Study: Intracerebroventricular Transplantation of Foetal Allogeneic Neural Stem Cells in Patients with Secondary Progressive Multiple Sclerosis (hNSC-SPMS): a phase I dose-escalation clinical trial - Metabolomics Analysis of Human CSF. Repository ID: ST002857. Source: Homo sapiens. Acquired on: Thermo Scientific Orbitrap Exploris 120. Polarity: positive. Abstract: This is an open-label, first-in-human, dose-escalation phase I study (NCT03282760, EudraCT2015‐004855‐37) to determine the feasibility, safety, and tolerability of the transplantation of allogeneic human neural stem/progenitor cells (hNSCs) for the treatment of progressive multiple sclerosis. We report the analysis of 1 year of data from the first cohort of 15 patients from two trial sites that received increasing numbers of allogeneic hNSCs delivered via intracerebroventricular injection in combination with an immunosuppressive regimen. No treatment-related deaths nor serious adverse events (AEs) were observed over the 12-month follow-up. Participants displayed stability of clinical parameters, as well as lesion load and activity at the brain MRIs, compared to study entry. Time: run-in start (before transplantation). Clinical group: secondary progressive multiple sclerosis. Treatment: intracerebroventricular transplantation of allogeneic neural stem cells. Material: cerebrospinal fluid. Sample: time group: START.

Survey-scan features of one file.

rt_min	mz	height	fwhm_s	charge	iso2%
3.79	546.3533	2.0e5	3	-	-
3.79	345.8976	1.7e5	1	-	-
3.79	158.0964	1.7e5	5	-	-
3.79	382.0445	1.3e5	5	-	-
3.79	610.1844	1.2e5	2	-	-
3.79	249.9153	1.0e5	1	-	-
3.80	230.1401	6.7e5	1	-	-
3.80	209.9460	6.1e5	2	-	-
3.80	649.1244	3.5e5	1	-	-
3.80	168.9194	2.5e5	2	-	-
3.80	224.9885	2.3e5	7	-	-
3.80	241.2036	2.1e5	1	-	-
3.80	123.0404	5.1e5	1	-	-
3.80	99.0101	4.3e5	5	-	-
3.80	354.9319	4.2e5	1	-	-
3.80	83.5359	3.4e5	1	-	-
3.80	114.5584	3.3e5	2	-	-
3.80	450.8246	3.1e5	1	-	-
3.80	392.0899	3.1e5	2	-	-
3.80	391.5915	2.7e5	1	-	-
3.80	355.8762	2.7e5	2	-	-
3.80	521.1183	1.7e5	5	-	-
3.80	417.5716	1.6e5	1	-	-
3.80	83.0386	1.3e5	2	-	-
3.81	132.0353	7.3e5	2	-	-
3.81	95.0439	7.0e5	1	-	-
3.81	226.0121	6.4e5	2	-	-
3.81	142.9912	6.0e5	1	-	-
3.81	410.0635	5.2e5	1	2	-
3.81	94.5456	4.9e5	2	-	-
3.81	428.5789	4.9e5	1	2	-
3.81	406.5680	4.7e5	1	-	-
3.81	399.0800	4.5e5	2	-	-
3.81	112.5166	4.1e5	1	-	-
3.81	538.1451	4.1e5	3	-	-
3.81	157.9885	3.7e5	2	-	-
3.81	291.8846	3.7e5	2	-	-
3.81	434.0258	3.5e5	2	-	-
3.81	211.0105	3.4e5	2	-	-
3.81	113.5185	3.0e5	4	-	-
3.81	228.0076	2.7e5	2	-	-
3.81	154.4857	2.6e5	2	-	-
3.81	74.5306	2.5e5	2	-	-
3.81	331.9145	2.2e5	3	-	-
3.81	83.0375	2.2e5	1	-	-
3.81	133.0311	1.7e5	1	-	-
3.81	384.3247	1.5e5	3	-	-
3.81	434.3059	7.3e5	3	2	-
3.81	119.5280	6.8e5	3	-	-
3.81	101.5089	6.3e5	2	-	-
3.81	117.9596	5.9e5	4	-	-
3.81	149.9878	5.5e5	1	-	-
3.81	271.9164	5.3e5	2	-	-
3.81	167.9863	5.3e5	2	-	-
3.81	327.9183	5.3e5	1	-	-
3.81	421.7715	4.9e5	2	2	-
3.81	143.9810	4.7e5	1	-	-
3.81	420.2897	4.4e5	2	2	-
3.81	129.5357	4.4e5	4	-	-
3.81	133.5301	4.3e5	2	-	-
3.81	145.9544	4.1e5	2	-	-
3.81	185.9969	4.0e5	2	-	-
3.81	157.9739	3.7e5	4	-	-
3.81	359.8186	3.4e5	3	-	-
3.81	332.9111	3.4e5	2	-	-
3.81	407.7556	3.4e5	3	-	-
3.81	201.9909	3.2e5	5	-	-
3.81	427.5793	3.1e5	1	-	-
3.81	406.0684	3.1e5	1	-	-
3.81	120.5257	2.9e5	3	-	-
3.81	131.0218	2.9e5	4	-	-
3.81	130.0350	2.8e5	2	-	-
3.81	161.9952	2.7e5	4	-	-
3.81	78.9990	2.5e5	5	-	-
3.81	312.9431	2.2e5	2	-	-
3.81	208.0152	2.1e5	2	-	-
3.81	303.9043	2.0e5	2	-	-
3.81	70.0125	1.7e5	4	-	-
3.81	788.6172	1.7e5	4	-	-
3.81	204.0202	1.6e5	1	-	-
3.81	235.1322	1.3e5	3	-	-
3.82	131.0350	6.6e5	1	-	-
3.82	100.0141	6.4e5	2	-	-
3.82	296.0379	6.1e5	5	-	-
3.82	175.4918	5.7e5	2	-	-
3.82	203.0217	5.7e5	3	-	-
3.82	119.0294	5.2e5	1	-	-
3.82	188.0003	4.9e5	2	-	-
3.82	248.1476	4.3e5	4	-	-
3.82	119.5138	4.2e5	4	-	-
3.82	92.5035	3.4e5	2	-	-
3.82	314.8497	3.3e5	2	-	-
3.82	125.5356	3.2e5	3	-	-
3.82	69.9936	3.2e5	2	-	-
3.82	158.9722	3.0e5	2	-	-
3.82	261.4653	3.0e5	2	-	-
3.82	591.0694	2.9e5	2	-	-
3.82	107.5175	2.9e5	5	-	-
3.82	313.9289	2.7e5	3	-	-
3.82	108.5177	2.5e5	3	-	-
3.82	234.6337	2.3e5	4	-	-
3.82	254.6452	2.2e5	2	-	-
3.82	143.9968	2.1e5	1	-	-
3.82	69.4949	2.1e5	2	-	-
3.82	272.9139	2.0e5	4	-	-
3.82	224.9918	1.6e5	3	-	-
3.82	330.6755	1.5e5	2	-	-
3.82	114.9643	6.9e5	5	-	-
3.82	137.9875	6.7e5	4	-	-
3.82	336.9097	6.2e5	2	-	-
3.82	213.9462	5.2e5	3	-	-
3.82	524.3713	4.2e5	4	-	-
3.82	120.0256	4.0e5	3	-	-
3.82	104.0085	3.4e5	3	-	-
3.82	155.9873	3.3e5	5	-	-
3.82	101.0118	2.9e5	2	-	-
3.82	133.0328	2.9e5	2	-	-
3.82	297.8800	2.8e5	2	-	-
3.82	163.4909	2.1e5	2	-	-
3.82	213.0112	2.0e5	3	-	-
3.82	169.0059	1.8e5	4	-	-
3.82	121.9580	1.8e5	6	-	-
3.82	399.5803	1.7e5	2	-	-
3.82	456.1682	1.7e5	5	-	-
3.82	245.9559	1.2e5	2	-	-
3.83	175.9805	7.4e5	2	-	-
3.83	295.8831	7.0e5	2	-	-
3.83	142.9591	6.0e5	2	-	-
3.83	172.0055	5.4e5	5	-	-
3.83	102.5358	4.8e5	3	-	-
3.83	153.9485	4.7e5	2	-	-
3.83	165.9829	3.5e5	5	-	-
3.83	125.9643	2.9e5	5	-	-
3.83	115.5163	2.9e5	3	-	-
3.83	299.8789	2.7e5	1	-	-
3.83	130.9583	2.5e5	2	-	-
3.83	96.9609	2.4e5	5	-	-
3.83	100.9320	2.2e5	4	-	-
3.83	222.0325	2.2e5	2	-	-
3.83	155.9746	1.7e5	6	-	-
3.83	174.1277	1.3e5	4	-	-
3.83	760.5856	1.3e5	4	-	-
3.83	669.1750	1.2e5	4	-	-
3.83	196.0168	6.5e5	4	-	-
3.83	200.9957	6.2e5	4	-	-
3.83	302.9162	5.9e5	4	-	-
3.83	119.5230	4.9e5	5	-	-
3.83	114.5188	3.8e5	3	-	-
3.83	183.9822	3.7e5	4	-	-
3.83	122.9640	3.1e5	4	-	-
3.83	340.9055	3.0e5	2	-	-
3.83	338.9065	3.0e5	2	-	-
3.83	131.0229	3.0e5	1	-	-
3.83	297.0368	2.5e5	4	-	-
3.83	193.5039	2.5e5	5	-	-
3.83	252.4599	2.2e5	2	-	-
3.83	128.9509	2.0e5	4	-	-
3.83	72.9372	1.8e5	5	-	-
3.83	313.8936	1.8e5	2	-	-
3.83	177.9814	1.8e5	3	-	-
3.83	448.1171	1.8e5	11	-	-
3.83	249.9574	1.8e5	3	-	-
3.83	169.9773	5.8e5	4	-	-
3.83	178.9907	5.8e5	7	-	-
3.83	300.0552	4.3e5	4	2	-
3.83	117.5301	4.1e5	4	-	-
3.83	200.9724	3.7e5	8	-	-
3.83	117.0244	3.6e5	2	-	-
3.83	333.5474	3.3e5	1	2	-
3.83	296.5379	2.5e5	3	-	-
3.83	251.9347	2.5e5	4	-	-
3.83	127.9723	2.1e5	4	-	-
3.83	129.9790	1.9e5	6	-	-
3.83	234.4596	1.9e5	2	-	-
3.83	206.0176	1.9e5	3	-	-
3.83	150.9881	1.6e5	3	-	-
3.83	115.5271	1.6e5	3	-	-
3.83	95.0030	1.6e5	4	-	-
3.83	115.5174	1.4e5	2	-	-
3.83	119.5165	1.3e5	7	-	-
3.83	525.3746	1.2e5	3	-	-
3.84	89.0109	4.5e5	3	-	-
3.84	107.0199	3.8e5	3	-	-
3.84	333.0474	3.5e5	4	-	-
3.84	246.8625	3.4e5	3	-	-
3.84	407.8196	3.2e5	5	-	-
3.84	117.0262	3.1e5	3	-	-
3.84	172.9775	3.0e5	5	-	-
3.84	89.0027	2.6e5	2	-	-
3.84	77.0011	2.5e5	4	-	-
3.84	300.9208	2.0e5	2	-	-
3.84	360.3191	1.2e5	4	-	-
3.84	131.0351	6.6e5	3	-	-
3.84	105.5201	6.4e5	4	-	-
3.84	108.0231	6.4e5	4	-	-
3.84	105.0164	4.9e5	4	-	-
3.84	161.4944	3.2e5	4	-	-
3.84	108.0151	2.6e5	5	-	-
3.84	67.9958	2.3e5	4	-	-
3.84	556.1728	2.1e5	33	-	-
3.84	249.9390	2.1e5	6	-	-
3.84	131.0330	2.0e5	4	-	-
3.84	84.0809	1.8e5	2	-	-
3.84	117.0279	1.7e5	2	-	-
3.84	279.9001	1.2e5	2	-	-
3.85	139.0410	3.7e5	4	-	-
3.85	168.9987	3.0e5	4	-	-
3.85	166.9907	2.6e5	4	-	-
3.85	119.5153	1.9e5	4	-	-
3.85	405.8245	1.8e5	3	-	-
3.85	249.5928	1.8e5	5	-	-
3.85	96.0109	1.7e5	5	-	-
3.85	127.9795	1.6e5	4	-	-
3.85	138.9803	1.5e5	2	-	-
3.85	369.3516	1.2e5	4	-	-
3.85	181.9959	4.4e5	5	-	-
3.85	98.0163	2.9e5	3	-	-
3.85	140.9513	2.8e5	3	-	-
3.85	150.9958	2.8e5	6	-	-
3.85	239.2370	2.0e5	5	-	-
3.85	196.9936	2.0e5	6	-	-
3.85	83.5360	1.3e5	2	-	-
3.85	649.1250	1.2e5	2	-	-
3.85	156.9942	1.2e5	4	-	-
3.86	125.5296	5.4e5	4	-	-
3.86	138.4800	3.5e5	3	-	-
3.86	137.0375	3.5e5	5	-	-
3.86	141.9950	2.0e5	6	-	-
3.86	131.0234	2.0e5	5	-	-
3.86	137.9642	1.4e5	3	-	-
3.86	160.9836	1.1e5	2	-	-
3.86	110.0387	9.3e4	2	-	-
3.86	259.0286	3.0e5	5	-	-
3.86	107.0199	2.7e5	4	-	-
3.86	164.9939	1.1e5	1	-	-
3.87	190.0713	1.8e5	3	-	-
3.87	221.9939	1.4e5	2	-	-
3.87	113.0295	1.3e5	4	-	-
3.87	175.4802	9.2e4	2	-	-
3.87	96.5149	2.6e5	6	-	-
3.87	193.9891	2.5e5	4	-	-
3.87	203.0811	2.1e5	4	-	-
3.87	575.1056	1.5e5	15	-	-
3.87	111.5301	1.4e5	1	-	-
3.87	247.9435	9.7e4	2	-	-
3.88	173.0301	5.3e5	8	-	-
3.88	702.2140	1.0e5	20	-	-
3.88	83.0605	2.1e5	12	-	-
3.88	247.4679	1.6e5	6	-	-
3.88	224.4652	9.0e4	2	-	-
3.88	132.0037	2.4e5	11	-	-
3.88	140.0683	2.3e5	15	-	-
3.88	836.1696	2.1e5	5	-	-
3.88	595.1557	1.9e5	10	-	-
3.88	104.0087	1.3e5	2	-	-
3.89	150.0142	2.5e5	13	-	-
3.89	890.8491	1.9e5	4	-	-
3.89	148.0343	7.2e4	2	-	-
3.90	318.8866	3.2e5	4	-	-
3.90	836.1074	2.4e5	2	-	-
3.90	890.3790	2.2e5	2	-	-
3.90	891.3792	2.1e5	6	-	-
3.90	786.6892	2.0e5	4	-	-
3.90	891.9134	1.6e5	5	-	-
3.90	165.9942	1.4e5	5	-	-
3.90	281.2476	1.2e5	4	-	-
3.90	83.0378	1.1e5	3	-	-
3.90	277.8601	1.1e5	2	-	-
3.90	538.1498	9.9e4	21	-	-
3.90	174.9534	4.8e5	4	-	-
3.90	953.9776	3.6e5	1	1	-
3.90	835.0440	2.6e5	1	-	-
3.90	955.2639	2.5e5	3	-	-
3.90	891.5799	2.3e5	5	-	-
3.90	213.9829	2.0e5	2	-	-
3.90	131.9298	2.0e5	4	-	-
3.90	191.0013	1.7e5	5	-	-
3.90	174.9567	1.2e5	1	-	-
3.91	891.4450	3.0e5	2	3	-
3.91	955.3345	2.8e5	3	-	-
3.91	834.7929	2.6e5	2	-	-
3.91	955.4784	2.5e5	4	-	-
3.91	786.8070	1.3e5	3	-	-
3.91	115.5221	1.2e5	3	-	-
3.91	891.6471	4.8e5	2	-	-
3.91	954.1929	2.3e5	3	-	-
3.91	953.9076	2.2e5	3	-	-
3.91	890.6468	2.0e5	6	-	-
3.91	835.7308	1.8e5	4	-	-
3.91	786.8654	1.6e5	2	-	-
3.91	903.2221	1.2e5	2	-	-
3.92	891.5127	3.2e5	4	-	-
3.92	891.8468	2.5e5	4	-	-
3.92	955.1207	2.4e5	5	-	-
3.92	786.9240	2.0e5	2	-	-
3.92	834.9185	1.9e5	3	-	-
3.92	785.9243	1.7e5	2	-	-
3.92	199.0294	1.4e5	16	-	-
3.92	669.1745	9.8e4	2	-	-
3.92	282.9104	2.8e5	5	-	-
3.92	891.7138	2.6e5	4	-	-
3.92	890.5128	2.2e5	4	-	-
3.92	835.2955	1.2e5	3	-	-
3.92	83.0376	1.0e5	5	-	-
3.92	133.9747	8.5e4	6	-	-
3.93	955.1921	4.2e5	4	-	-
3.93	145.0353	2.8e5	26	-	-
3.93	835.9818	2.7e5	3	-	-
3.93	649.1248	8.5e4	6	-	-
3.93	78.9991	6.5e4	2	-	-
3.93	247.1666	6.3e4	2	-	-
3.94	835.9193	3.3e5	5	-	-
3.94	785.8650	2.5e5	2	-	-
3.94	890.7120	1.0e5	3	-	-
3.94	557.1731	8.4e4	17	-	-
3.94	143.9968	8.0e4	2	-	-
3.94	110.0089	1.5e5	6	-	-
3.94	787.1601	1.2e5	1	-	-
3.94	103.9556	7.3e4	8	-	-
3.94	90.9768	5.4e4	2	-	-
3.95	954.0507	2.9e5	2	-	-
3.95	890.4456	2.4e5	4	-	-
3.95	835.1695	1.5e5	5	-	-
3.95	137.0375	8.5e4	5	-	-
3.95	147.9837	7.4e4	1	-	-
3.95	834.6063	6.3e4	2	-	-
3.95	129.9790	5.6e4	7	-	-
3.95	954.1209	2.3e5	4	-	-
3.95	835.0442	2.0e5	4	-	-
3.95	836.2316	1.2e5	3	-	-
3.95	891.9790	1.1e5	3	-	-
3.95	271.9165	7.5e4	5	-	-
3.95	631.1929	7.0e4	6	-	-
3.95	539.1469	6.4e4	9	-	-
3.95	74.5306	5.4e4	1	-	-
3.96	835.7948	2.2e5	2	-	-
3.96	955.3354	2.0e5	3	-	-
3.96	835.5416	5.6e4	3	-	-
3.96	835.8553	2.3e5	5	-	-
3.96	610.1845	8.0e4	8	-	-
3.96	224.9918	5.2e4	2	-	-
3.97	834.9204	1.5e5	1	-	-
3.97	834.7962	1.0e5	1	-	-
3.97	890.3799	2.2e5	2	-	-
3.97	786.8647	1.5e5	2	-	-
3.97	411.0938	1.1e5	15	-	-
3.97	101.0115	6.0e4	3	-	-
3.97	456.1682	5.3e4	8	-	-
3.98	891.3129	7.5e4	2	-	-
3.98	248.0590	6.5e4	5	-	-
3.98	147.9837	4.9e4	6	-	-
3.98	114.5166	9.3e4	10	-	-
3.98	98.0161	6.7e4	4	-	-
3.98	92.5036	5.0e4	9	-	-
3.98	140.9617	4.7e4	5	-	-
3.99	786.8065	2.2e5	1	-	-
3.99	93.0042	1.7e5	16	-	-
3.99	955.4064	1.1e5	2	-	-
3.99	96.5150	7.1e4	5	-	-
3.99	84.0809	7.8e4	11	-	-
4.00	94.0033	9.4e4	10	-	-
4.00	785.8068	8.9e4	3	-	-
4.00	183.0214	6.2e4	5	-	-
4.00	953.9061	1.2e5	2	-	-
4.00	890.4462	8.9e4	4	-	-
4.00	703.2146	5.5e4	12	-	-
4.00	221.0346	4.9e4	11	-	-
4.01	743.0962	8.7e4	2	-	-
4.01	119.0293	7.6e4	2	-	-
4.01	785.9252	7.9e4	3	-	-
4.01	786.6291	6.2e4	1	-	-
4.01	110.0088	5.8e4	7	-	-
4.01	835.6689	4.9e4	2	-	-
4.01	101.0117	4.7e4	3	-	-
4.02	954.9047	6.4e4	3	-	-
4.02	954.3366	4.7e4	2	-	-
4.02	785.9824	4.6e4	3	-	-
4.02	449.1143	4.3e4	4	-	-
4.02	555.1764	2.8e5	43	-	-
4.03	596.1561	6.4e4	15	-	-
4.03	903.1442	6.0e4	2	-	-
4.03	707.1695	5.2e4	6	-	-
4.03	891.3777	1.1e5	1	-	-
4.03	82.0223	5.6e4	3	-	-
4.03	224.9918	5.0e4	6	-	-
4.04	87.0918	6.7e4	8	-	-
4.04	119.0293	6.3e4	1	-	-
4.04	131.0351	4.0e4	2	-	-
4.04	113.5175	1.8e5	11	-	-
4.04	102.0095	1.2e5	13	-	-
4.04	104.0084	4.1e4	2	-	-
4.05	537.1666	4.4e4	3	-	-
4.06	98.0162	5.5e4	4	-	-
4.06	73.0465	4.1e4	2	-	-
4.06	200.9912	4.1e4	10	-	-
4.06	140.9513	3.9e4	9	-	-
4.06	120.5257	4.4e4	2	-	-
4.07	173.9886	6.8e4	18	-	-
4.07	102.5529	6.6e4	5	-	-
4.07	247.4678	4.1e4	4	-	-
